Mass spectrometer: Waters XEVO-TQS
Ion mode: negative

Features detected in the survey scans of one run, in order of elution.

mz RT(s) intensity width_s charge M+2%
326.305 1187 3.7e6 13 - -
280.789 1187 3.5e6 21 - -
77.073 1187 3.4e6 21 - -
154.734 1187 3.4e6 21 - -
213.057 1187 3.3e6 119 - -
241.674 1187 3.2e6 24 - -
256.270 1192 4.0e6 53 - -
336.932 1192 3.8e6 50 - -
76.817 1192 3.4e6 16 - -
240.650 1195 3.8e6 37 - -
239.177 1195 3.5e6 26 - -
267.922 1195 3.3e6 45 - -
293.465 1197 3.5e6 34 - -
95.192 1197 3.3e6 37 - -
276.628 1197 3.1e6 47 - -
171.444 1200 3.5e6 55 - -
325.729 1200 3.4e6 37 - -
184.696 1200 3.4e6 16 - -
197.372 1200 3.2e6 40 - -
155.118 1200 2.8e6 24 - -
312.030 1203 4.1e6 16 - -
351.016 1203 3.7e6 34 - -
159.216 1203 3.6e6 29 - -
365.227 1203 3.5e6 16 - -
226.758 1203 3.5e6 29 - -
155.182 1203 3.4e6 34 - -
154.862 1203 3.3e6 29 - -
151.277 1203 3.2e6 32 - -
255.822 1205 4.2e6 47 - -
114.656 1205 3.8e6 40 - -
213.185 1205 3.6e6 18 - -
151.149 1205 3.4e6 32 - -
142.634 1205 3.3e6 26 - -
158.575 1205 3.2e6 50 - -
242.122 1208 4.3e6 66 - -
117.281 1208 4.2e6 18 - -
150.701 1208 4.1e6 42 - -
199.357 1208 3.8e6 63 - -
325.793 1208 3.4e6 13 - -
311.966 1208 3.2e6 26 - -
269.458 1211 3.5e6 45 - -
339.621 1211 3.3e6 13 - -
159.152 1211 3.2e6 40 - -
150.893 1211 3.2e6 16 - -
276.756 1213 4.2e6 69 - -
142.762 1213 4.1e6 42 - -
213.313 1213 4.0e6 37 - -
284.438 1213 4.0e6 40 - -
116.448 1213 3.9e6 50 - -
248.972 1213 3.7e6 37 - -
275.284 1213 3.2e6 66 - -
340.133 1216 3.8e6 13 - -
292.633 1216 3.7e6 34 - -
326.113 1216 3.5e6 32 - -
168.563 1216 3.2e6 34 - -
326.049 1218 3.8e6 18 - -
267.666 1218 3.5e6 29 - -
336.932 1221 4.1e6 34 - -
283.798 1221 4.1e6 37 - -
312.158 1221 4.0e6 21 - -
311.902 1221 3.9e6 24 - -
267.858 1221 3.8e6 37 - -
220.932 1221 3.7e6 18 - -
326.177 1221 3.4e6 26 - -
137.960 1224 4.3e6 203 - -
312.350 1224 3.3e6 16 - -
196.540 1224 3.2e6 13 - -
309.085 1224 3.1e6 21 - -
118.561 1224 2.7e6 18 - -
268.050 1226 4.1e6 47 - -
137.704 1226 3.3e6 45 - -
280.853 1226 3.2e6 40 - -
268.754 1229 4.4e6 126 - -
119.329 1229 3.8e6 29 - -
140.585 1229 3.5e6 13 - -
268.306 1229 3.2e6 24 - -
249.164 1229 3.2e6 18 - -
242.250 1232 4.3e6 116 - -
277.204 1232 4.1e6 37 - -
312.222 1232 4.0e6 45 - -
240.650 1232 3.9e6 45 - -
297.370 1232 3.9e6 69 - -
281.301 1232 3.5e6 13 - -
185.400 1232 3.3e6 24 - -
242.186 1234 3.8e6 37 - -
337.316 1234 3.7e6 24 - -
154.990 1234 3.4e6 61 - -
311.710 1234 3.1e6 29 - -
115.232 1234 2.9e6 37 - -
311.582 1237 4.3e6 37 - -
140.777 1237 4.3e6 137 - -
277.268 1237 3.6e6 11 - -
142.890 1239 4.1e6 24 - -
276.884 1239 3.9e6 40 - -
114.720 1239 3.5e6 45 - -
154.862 1239 3.4e6 55 - -
94.872 1239 2.8e6 18 - -
264.657 1242 4.0e6 66 - -
155.182 1242 3.6e6 24 - -
295.129 1245 3.8e6 16 - -
